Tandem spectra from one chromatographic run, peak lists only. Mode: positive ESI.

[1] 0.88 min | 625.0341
strong: 622.029. weak: 393.971, 413.979, 455.988, 475.994, 477.990, 540.006, 558.018, 623.032.

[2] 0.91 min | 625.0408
strong: 622.029. weak: 393.971, 455.988, 475.994, 477.990, 540.006, 558.017, 623.032.

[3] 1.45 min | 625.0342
strong: 622.029. weak: 393.972, 455.988, 475.993, 477.990, 540.006, 558.017, 623.032.

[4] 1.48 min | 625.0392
strong: 622.029, 623.032. weak: 393.972, 455.988, 475.995, 477.991, 540.006, 558.017.

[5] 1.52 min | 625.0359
strong: 622.029. weak: 393.971, 455.988, 475.996, 477.990, 540.006, 558.017, 623.031.

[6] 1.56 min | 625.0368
strong: 622.029. weak: 393.971, 455.988, 475.994, 477.989, 540.006, 558.017, 623.032.

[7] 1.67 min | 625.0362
strong: 622.029. weak: 393.972, 455.989, 475.995, 477.990, 540.007, 558.016, 623.032.

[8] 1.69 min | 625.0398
strong: 622.029, 623.033. weak: 393.972, 455.989, 475.994, 477.990, 540.006, 558.017.

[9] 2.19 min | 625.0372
strong: 622.029. weak: 393.971, 455.989, 475.995, 477.990, 540.006, 558.016, 623.032.

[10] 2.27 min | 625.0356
strong: 622.029. weak: 393.972, 475.995, 477.990, 540.007, 558.017, 623.032.

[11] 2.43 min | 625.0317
strong: 622.029. weak: 455.988, 475.995, 477.991, 540.007, 558.017, 623.032.

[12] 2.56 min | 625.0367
strong: 622.029. weak: 393.972, 455.987, 475.995, 477.990, 540.007, 558.018, 623.032.

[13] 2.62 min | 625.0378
strong: 622.029. weak: 393.971, 455.988, 475.995, 477.989, 540.007, 558.016, 623.032.

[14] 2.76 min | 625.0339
strong: 622.029. weak: 393.971, 455.988, 475.994, 477.991, 540.007, 558.016, 623.032.

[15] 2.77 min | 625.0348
strong: 622.029. weak: 393.972, 455.989, 475.995, 477.990, 540.006, 558.016, 623.032.

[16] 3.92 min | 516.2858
strong: 516.283. weak: 89.060, 133.083, 177.114, 491.256, 513.275, 513.779, 514.284.

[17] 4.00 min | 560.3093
strong: 560.311. weak: 89.062, 133.087, 144.077, 166.090, 557.292, 557.808.

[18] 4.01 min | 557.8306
strong: 89.064, 133.090, 144.079.

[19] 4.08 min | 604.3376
strong: 604.336. weak: 89.061, 133.086, 601.326, 601.820.

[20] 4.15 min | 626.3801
strong: 623.032, 624.035. weak: 394.974, 456.990, 476.998, 477.989, 478.989, 540.005, 541.009, 542.010, 559.021, 622.032.

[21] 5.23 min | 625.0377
strong: 622.029. weak: 393.972, 455.989, 475.995, 477.990, 540.006, 558.016, 623.032.

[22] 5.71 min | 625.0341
strong: 622.029. weak: 455.988, 475.994, 477.988, 540.006, 558.018, 623.031.

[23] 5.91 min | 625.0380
strong: 622.029, 623.032. weak: 393.972, 455.987, 475.995, 477.990, 540.006, 558.017.

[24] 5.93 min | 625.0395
strong: 622.029. weak: 393.972, 455.989, 475.994, 477.990, 540.007, 558.017, 623.032.

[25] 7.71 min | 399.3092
strong: 399.308. weak: 115.961, 133.971, 379.324, 395.963.

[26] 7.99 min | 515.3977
strong: 112.029, 149.014, 223.051, 231.144, 313.206, 331.216, 350.259, 350.761, 387.241. weak: 109.103, 131.002, 167.022, 240.148, 295.197, 313.279, 314.207, 332.217, 351.262, 352.259, 363.170, 388.246, 405.249.

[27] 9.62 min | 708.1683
strong: 708.167. weak: 225.062, 281.058, 285.010, 301.056, 356.069, 357.067, 358.070, 431.085.

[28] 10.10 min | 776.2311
strong: 285.010, 299.063, 355.071, 356.074, 359.030, 371.101. weak: 73.048, 149.045, 167.056, 223.064, 224.065, 225.044, 281.048, 286.010, 297.084, 300.060, 301.063, 341.025, 357.071, 360.030, 361.030, 372.102, 373.085, 415.034, 429.091, 430.087, 445.120.

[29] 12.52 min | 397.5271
strong: 115.964, 133.973. weak: 74.936, 90.952, 113.967, 117.964, 131.980, 134.976, 148.969, 151.980, 204.979, 208.893, 229.932, 243.947, 247.939, 256.892, 287.955, 289.953, 309.961, 311.969, 313.949, 316.993, 331.964, 333.961, 373.976, 375.970, 393.981, 395.978.

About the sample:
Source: Mus musculus
Instrument: impact
Sample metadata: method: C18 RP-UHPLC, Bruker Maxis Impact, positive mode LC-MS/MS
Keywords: GNPS, Metabolomics, mus musculus
